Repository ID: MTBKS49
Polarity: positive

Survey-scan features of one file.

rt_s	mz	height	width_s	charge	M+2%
879	256.260	1.4e2	4	-	-
879	599.402	1.2e2	12	-	-
879	616.408	1.1e2	9	-	-
880	431.248	1.4e2	82	-	-
881	262.222	2.5e3	10	-	-
882	263.246	2.1e3	12	-	-
882	263.623	5.0e2	9	-	-
882	262.627	1.6e3	9	-	-
882	262.945	6.8e2	10	-	-
882	263.077	5.5e2	10	3	-
882	264.258	5.2e2	11	1	-
882	264.074	4.7e2	10	3	-
882	292.224	2.4e2	11	-	-
882	262.839	2.3e2	8	-	-
882	264.862	1.0e2	9	-	-
883	264.534	1.4e2	9	-	-
883	261.239	5.4e2	11	-	-
883	310.234	1.8e2	11	1	-
884	220.161	1.1e3	12	-	-
884	263.733	8.1e2	8	1	-
884	221.171	5.4e2	11	-	-
884	277.237	3.9e2	11	-	-
884	262.714	1.3e3	8	-	-
884	278.245	1.9e2	11	1	-
885	222.180	2.9e2	11	-	-
885	264.192	1.4e2	4	-	-
885	449.259	1.2e2	47	-	-
893	282.274	5.3e2	16	1	-
896	337.267	3.3e2	83	-	-
896	471.242	1.6e2	19	-	-
896	243.881	1.1e2	44	-	-
896	779.531	1.4e2	6	-	-
896	243.879	1.2e2	13	-	-
897	263.236	1.7e2	9	-	-
897	748.470	1.1e2	10	1	-
901	687.258	1.6e2	10	1	-
901	621.243	1.1e4	7	-	-
901	1241.523	8.2e2	7	1	31
901	671.262	2.0e2	8	-	-
901	623.037	1.5e2	7	-	-
901	1240.516	1.4e2	8	-	-
901	685.243	1.1e2	8	-	-
901	703.249	1.1e2	9	-	-
902	622.265	6.2e3	9	1	7
902	637.258	2.9e2	9	1	27
902	677.185	1.7e2	7	1	52
902	621.856	1.6e2	7	-	-
902	636.249	1.4e2	10	-	-
902	635.245	1.4e2	10	-	-
902	801.467	1.3e2	9	-	-
902	622.530	1.0e2	5	-	-
903	620.251	2.9e3	11	-	-
903	653.253	3.8e2	9	1	-
903	669.248	2.7e2	9	1	-
903	659.221	2.1e2	9	-	-
903	655.265	1.9e2	9	1	-
903	622.843	1.6e2	8	-	-
904	643.246	7.5e2	10	1	13
904	779.526	1.6e2	5	-	-
905	313.267	3.4e2	10	-	-
905	115.964	1.2e2	38	-	-
906	331.275	1.2e2	4	-	-
909	636.419	1.1e2	8	-	-
910	636.412	1.0e2	11	-	-
910	471.241	2.1e2	56	-	-
910	779.523	1.6e2	6	-	-
913	669.283	1.2e2	7	-	-
915	589.236	3.1e2	8	1	-
916	775.514	1.7e2	30	-	-
916	589.474	5.1e2	29	-	-
916	592.259	4.9e2	8	-	-
916	779.530	1.7e2	39	-	-
917	593.265	1.7e3	7	1	11
917	276.263	1.9e2	8	1	-
918	768.552	6.3e2	29	1	-
918	789.482	3.1e2	28	-	-
918	705.416	1.9e2	18	-	-
918	665.382	1.2e2	9	1	-
919	773.507	1.1e3	29	1	-
919	590.479	2.1e2	28	-	-
919	571.465	1.2e2	17	-	-
919	699.386	1.0e2	15	-	-
920	790.487	1.6e2	29	1	-
920	700.440	1.2e2	11	-	-
921	786.482	2.8e2	8	1	16
921	787.479	1.3e2	8	1	-
921	780.525	1.2e2	15	-	-
922	665.386	1.1e2	5	-	-
922	784.560	1.1e2	7	-	-
925	785.477	1.4e2	7	-	-
925	228.192	1.2e2	7	-	-
927	782.561	6.2e2	31	1	-
927	714.463	1.3e2	31	-	-
927	271.269	3.0e2	8	1	-
929	674.430	1.2e2	34	-	-
930	784.566	1.2e2	21	-	-
933	770.558	1.2e2	5	-	-
934	571.460	1.1e2	11	1	20
934	633.406	1.2e2	7	1	-
934	383.249	1.1e2	4	1	-
